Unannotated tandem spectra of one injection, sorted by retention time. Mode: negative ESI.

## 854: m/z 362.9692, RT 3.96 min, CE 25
118.9923	48
168.9893	178
202.0788	999
202.1011	97
318.9799	128

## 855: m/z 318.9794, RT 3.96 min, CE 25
118.9923	173
168.9893	412
202.0498	72
202.0788	999
202.1011	107
202.1074	45
318.9798	295

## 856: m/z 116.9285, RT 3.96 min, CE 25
73.0291	98
99.9255	504
116.9282	999

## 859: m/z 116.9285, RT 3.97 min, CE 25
73.0291	118
99.9255	558
100.9256	93
116.9282	999

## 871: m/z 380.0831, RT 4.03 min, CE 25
88.9877	70
202.0788	999
202.1012	108
202.1073	41

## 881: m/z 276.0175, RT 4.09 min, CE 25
186.0221	77
202.0441	49
202.0505	71
202.0788	999
202.1011	98
202.1074	42

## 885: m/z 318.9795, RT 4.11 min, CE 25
118.9923	173
168.9893	434
202.0788	999
202.1011	110
202.1075	49
318.9798	402

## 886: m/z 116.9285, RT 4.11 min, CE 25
73.0290	98
99.9255	450
116.9282	999

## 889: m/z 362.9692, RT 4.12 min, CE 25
118.9922	65
168.9893	157
202.0499	84
202.0788	999
202.1012	98
318.9800	132

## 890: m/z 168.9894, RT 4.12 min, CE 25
53.9896	41
55.9786	37
67.9591	37
141.1146	46
142.8918	51
150.9354	79
153.0897	40
168.9893	999

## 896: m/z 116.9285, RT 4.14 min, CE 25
73.0291	103
99.9255	447
100.9256	88
116.9282	999

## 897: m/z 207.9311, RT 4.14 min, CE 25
145.9306	43
202.0788	999
202.1011	98

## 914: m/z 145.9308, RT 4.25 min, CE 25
51.9156	497
83.0498	999
99.9253	618
100.9330	511
101.0607	823
102.0559	772

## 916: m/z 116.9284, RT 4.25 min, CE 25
73.0291	95
99.9255	498
116.9282	999

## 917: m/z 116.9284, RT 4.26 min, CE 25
73.0291	82
99.9255	505
100.9256	80
116.9282	999

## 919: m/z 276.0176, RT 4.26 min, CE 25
186.0221	121
202.0444	47
202.0498	64
202.0788	999
202.1013	106
248.0231	82

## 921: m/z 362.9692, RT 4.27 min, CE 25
118.9923	58
168.9893	154
202.0500	80
202.0788	999
202.1012	106
318.9800	145

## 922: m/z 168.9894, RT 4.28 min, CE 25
100.9684	28
122.8470	28
125.9314	30
168.9893	999

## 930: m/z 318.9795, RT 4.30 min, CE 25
118.9923	156
168.9893	387
202.0788	999
202.1011	106
202.1073	47
202.1140	43
318.9798	300

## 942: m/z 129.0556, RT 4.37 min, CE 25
86.0042	280
129.0555	999

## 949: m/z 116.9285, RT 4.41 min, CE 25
73.0291	91
99.9255	519
116.9282	999

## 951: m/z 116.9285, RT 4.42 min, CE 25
73.0290	100
99.9255	532
100.9256	99
116.9282	999

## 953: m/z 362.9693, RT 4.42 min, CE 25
168.9893	157
202.0788	999
202.1012	112
202.1077	50
318.9801	121

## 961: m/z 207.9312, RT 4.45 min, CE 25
202.0788	999
202.1012	110

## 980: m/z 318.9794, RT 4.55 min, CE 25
118.9923	216
168.9893	500
202.0788	999
202.1012	120
202.1075	48
202.1136	41
318.9797	301

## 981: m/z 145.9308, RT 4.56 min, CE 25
59.0359	500
63.0676	630
83.0501	999
84.0532	530
94.1000	605
101.0607	917
127.0399	556
138.8436	578

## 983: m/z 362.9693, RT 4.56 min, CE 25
118.9923	51
168.9893	185
202.0433	47
202.0504	66
202.0788	999
202.1011	104
202.1078	43
318.9799	153

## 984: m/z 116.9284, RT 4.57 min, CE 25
73.0291	107
99.9255	507
116.9282	999

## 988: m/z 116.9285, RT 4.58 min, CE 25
73.0290	112
99.9255	479
100.9256	83
116.9282	999

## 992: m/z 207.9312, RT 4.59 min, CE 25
202.0788	999
202.1011	92
202.1075	52

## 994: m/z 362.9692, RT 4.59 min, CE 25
168.9893	111
202.0788	999
202.1014	96
202.1074	52
318.9796	105

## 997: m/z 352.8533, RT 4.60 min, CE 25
146.9385	41
202.0505	56
202.0788	999
202.1012	102
202.1078	45

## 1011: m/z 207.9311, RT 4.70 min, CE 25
101.9407	49
202.0505	90
202.0788	999
202.1011	92

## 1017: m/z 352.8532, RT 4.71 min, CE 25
202.0500	93
202.0788	999
202.1011	93

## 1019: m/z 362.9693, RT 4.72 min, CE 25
118.9924	53
168.9893	157
202.0500	87
202.0788	999
202.1011	108
318.9799	127

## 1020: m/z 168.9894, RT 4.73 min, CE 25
65.8898	36
107.0589	37
132.0195	38
142.0301	33
150.1677	34
168.9893	999

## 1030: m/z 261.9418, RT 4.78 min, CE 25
117.9356	75
172.9542	170
189.9570	80
202.0788	999
202.1011	102
202.1075	50
216.9443	147

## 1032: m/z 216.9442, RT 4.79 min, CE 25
116.9282	87
128.9642	148
172.9542	247
202.0505	70
202.0788	999
202.1010	105

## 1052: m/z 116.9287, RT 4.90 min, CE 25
73.0291	999
99.0084	91
99.9255	64
116.9282	120

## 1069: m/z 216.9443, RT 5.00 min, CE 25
100.9333	43
116.9282	118
128.9643	152
172.9542	175
202.0500	87
202.0788	999
202.1011	94

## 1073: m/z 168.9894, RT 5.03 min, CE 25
53.1876	34
57.2504	36
63.2127	30
68.8771	42
72.8339	32
76.5475	32
82.5956	36
82.6336	42
85.2268	32
139.9543	40
152.9532	34
165.3839	36
168.9893	999

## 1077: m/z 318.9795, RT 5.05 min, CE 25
118.9924	161
168.9894	452
202.0500	95
202.0788	999
202.1012	99
318.9796	301

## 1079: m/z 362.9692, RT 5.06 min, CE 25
118.9923	44
168.9893	185
202.0442	47
202.0505	64
202.0788	999
202.1011	103
202.1074	45
318.9800	170

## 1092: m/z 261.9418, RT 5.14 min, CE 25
117.9356	70
172.9542	164
189.9570	96
202.0443	44
202.0504	76
202.0788	999
202.1010	88
216.9442	149

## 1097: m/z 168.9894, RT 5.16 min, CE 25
60.0579	43
63.3905	38
71.2406	36
72.2982	32
89.8252	32
128.5479	32
134.4238	32
134.7784	33
141.7878	33
150.3246	37
164.7873	36
168.9893	999

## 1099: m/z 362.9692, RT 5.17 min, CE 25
118.9922	40
168.9893	146
202.0788	999
202.1012	100
318.9800	116

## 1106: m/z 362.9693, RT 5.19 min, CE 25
118.9924	46
168.9893	104
202.0500	90
202.0788	999
202.1011	99
202.8869	40
318.9799	102

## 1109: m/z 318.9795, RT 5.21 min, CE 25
118.9924	155
168.9893	443
202.0443	44
202.0788	999
202.1009	104
202.1075	53
202.8874	41
318.9797	292

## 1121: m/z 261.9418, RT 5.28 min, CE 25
117.9356	61
172.9542	109
189.9569	57
202.0497	83
202.0788	999
202.1012	101
216.9440	105

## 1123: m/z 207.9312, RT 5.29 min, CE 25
202.0788	999
202.1010	105

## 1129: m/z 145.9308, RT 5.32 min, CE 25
83.0500	734
100.9332	999
101.0603	837
102.0555	876
113.9889	839
125.8532	669

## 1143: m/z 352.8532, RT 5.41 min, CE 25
202.0432	48
202.0504	66
202.0788	999
202.1011	98
202.1075	42

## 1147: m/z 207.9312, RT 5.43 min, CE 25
145.9307	54
202.0443	48
202.0788	999
202.1012	112

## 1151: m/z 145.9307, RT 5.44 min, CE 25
83.0498	999
100.9333	778
101.0606	901
130.8545	575
130.9462	578

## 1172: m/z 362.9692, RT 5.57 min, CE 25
168.9893	108
202.0788	999
202.1011	104
318.9800	62

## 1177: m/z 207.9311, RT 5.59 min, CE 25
101.9407	56
202.0503	70
202.0788	999
202.1011	101

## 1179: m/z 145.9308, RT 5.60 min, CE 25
66.9512	392
82.0545	399
83.0499	999
99.9252	478
101.0606	827
128.0351	604

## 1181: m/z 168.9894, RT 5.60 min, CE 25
56.4977	42
78.4597	46
79.5907	35
100.9493	38
142.6675	42
168.9893	999

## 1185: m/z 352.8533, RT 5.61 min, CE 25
146.9385	56
202.0499	79
202.0788	999
202.1012	96

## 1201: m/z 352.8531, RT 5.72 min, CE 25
146.9386	52
202.0502	75
202.0788	999
202.1011	98

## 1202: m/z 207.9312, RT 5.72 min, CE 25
101.9407	56
202.0500	97
202.0788	999
202.1011	116

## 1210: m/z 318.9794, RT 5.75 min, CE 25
118.9924	186
168.9894	438
202.0499	90
202.0788	999
202.1012	102
318.9797	305

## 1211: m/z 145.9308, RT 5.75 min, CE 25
68.0361	410
71.9664	416
74.0693	459
83.0500	999
87.0087	478
100.9333	470
101.0609	707

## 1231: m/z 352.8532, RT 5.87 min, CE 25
146.9384	64
202.0499	73
202.0788	999
202.1012	97

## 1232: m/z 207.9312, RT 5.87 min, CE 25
101.9407	67
145.9308	44
202.0504	69
202.0788	999
202.1011	95

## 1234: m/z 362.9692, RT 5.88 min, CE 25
118.9923	49
168.9893	149
202.0498	80
202.0788	999
202.1012	95
318.9801	110

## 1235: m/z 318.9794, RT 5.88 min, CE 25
118.9925	162
168.9894	400
202.0500	75
202.0788	999
202.1012	80
318.9796	337

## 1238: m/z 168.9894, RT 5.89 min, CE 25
72.0159	36
74.8854	35
78.8872	36
168.9893	999

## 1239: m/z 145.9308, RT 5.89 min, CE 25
83.0499	796
100.9333	995
100.9837	703
101.0605	999
114.0241	622

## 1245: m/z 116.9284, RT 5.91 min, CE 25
73.0291	267
99.0085	27
99.9255	492
116.9282	999

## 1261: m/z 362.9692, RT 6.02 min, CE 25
118.9923	44
168.9893	135
202.0500	71
202.0788	999
202.1011	101
318.9799	125

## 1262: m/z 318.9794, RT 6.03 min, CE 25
118.9923	168
168.9893	371
202.0788	999
202.1012	107
202.1074	47
202.1142	41
318.9798	364

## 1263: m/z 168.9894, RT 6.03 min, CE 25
101.8889	41
117.8696	36
150.9356	55
150.9433	39
161.8890	34
168.9893	999

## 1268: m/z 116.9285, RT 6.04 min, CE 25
73.0291	263
99.0085	20
99.9255	482
116.9282	999

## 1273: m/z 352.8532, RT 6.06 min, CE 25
102.9486	50
146.9384	64
202.0788	999
202.1013	99

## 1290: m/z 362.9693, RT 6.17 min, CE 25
168.9893	102
202.0438	53
202.0505	58
202.0788	999
202.1010	94
202.1075	41
318.9802	115

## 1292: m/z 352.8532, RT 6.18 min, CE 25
102.9484	46
146.9384	47
202.0433	47
202.0504	61
202.0788	999
202.1011	97
202.1078	46

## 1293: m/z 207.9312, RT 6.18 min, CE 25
101.9407	50
145.9309	41
202.0438	66
202.0788	999
202.1010	90
202.1075	48

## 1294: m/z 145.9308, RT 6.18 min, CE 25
63.0092	655
64.9978	576
75.9493	672
86.0518	674
94.8795	609
99.9252	853
101.0604	999
124.0891	632

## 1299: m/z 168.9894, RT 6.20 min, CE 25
54.7297	38
57.5951	38
66.8049	46
71.8445	37
86.2303	42
117.5960	45
121.5195	40
124.5619	39
125.8332	41
148.7167	45
152.7454	37
155.5953	39
161.8218	41
168.9893	999

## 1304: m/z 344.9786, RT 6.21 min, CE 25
202.0499	69
202.0788	999
202.1012	94

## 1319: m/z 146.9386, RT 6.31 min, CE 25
58.9585	503
59.0135	515
71.0497	583
85.0292	390
101.0605	999
102.9484	749
120.9601	376

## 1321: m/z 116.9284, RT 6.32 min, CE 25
73.0291	213
99.0084	24
99.9255	469
116.9282	999

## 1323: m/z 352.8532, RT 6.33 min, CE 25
146.9385	60
174.8786	40
202.0788	999
202.1013	91
218.8685	48

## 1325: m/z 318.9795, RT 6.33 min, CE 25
118.9924	142
168.9893	396
202.0788	999
202.1012	119
202.1075	50
202.1137	44
318.9797	352

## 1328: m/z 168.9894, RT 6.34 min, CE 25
53.0503	43
62.9112	41
93.0397	39
153.9082	41
168.9893	999

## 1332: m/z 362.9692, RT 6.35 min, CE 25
118.9922	50
168.9893	156
202.0499	87
202.0788	999
202.1012	99
318.9799	132

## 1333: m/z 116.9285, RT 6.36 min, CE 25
73.0291	256
99.9255	505
100.9256	100
116.9282	999

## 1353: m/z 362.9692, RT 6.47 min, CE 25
118.9923	52
168.9893	152
202.0502	80
202.0788	999
202.1011	102
202.1075	40
318.9801	137

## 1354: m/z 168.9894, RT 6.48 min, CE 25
56.7359	37
67.2774	47
67.7217	52
132.4321	40
168.9893	999

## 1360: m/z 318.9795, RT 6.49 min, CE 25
118.9925	173
168.9894	380
202.0437	61
202.0788	999
202.1010	89
202.1075	49
318.9796	261

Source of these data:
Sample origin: Homo sapiens
MS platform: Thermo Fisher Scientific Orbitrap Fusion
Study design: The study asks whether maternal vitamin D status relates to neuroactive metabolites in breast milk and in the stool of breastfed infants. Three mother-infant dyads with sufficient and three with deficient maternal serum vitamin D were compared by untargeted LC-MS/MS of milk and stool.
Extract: methanol
Clinical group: maternal vitamin D sufficient (25-D >45 ng/mL)
Material: infant stool
This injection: vitamin d status: High; chromatography: Reversed phase; Phenomenex Luna C18 (100 mm x 1 mm, 3-micron, 100 angstrom Pore)
Project: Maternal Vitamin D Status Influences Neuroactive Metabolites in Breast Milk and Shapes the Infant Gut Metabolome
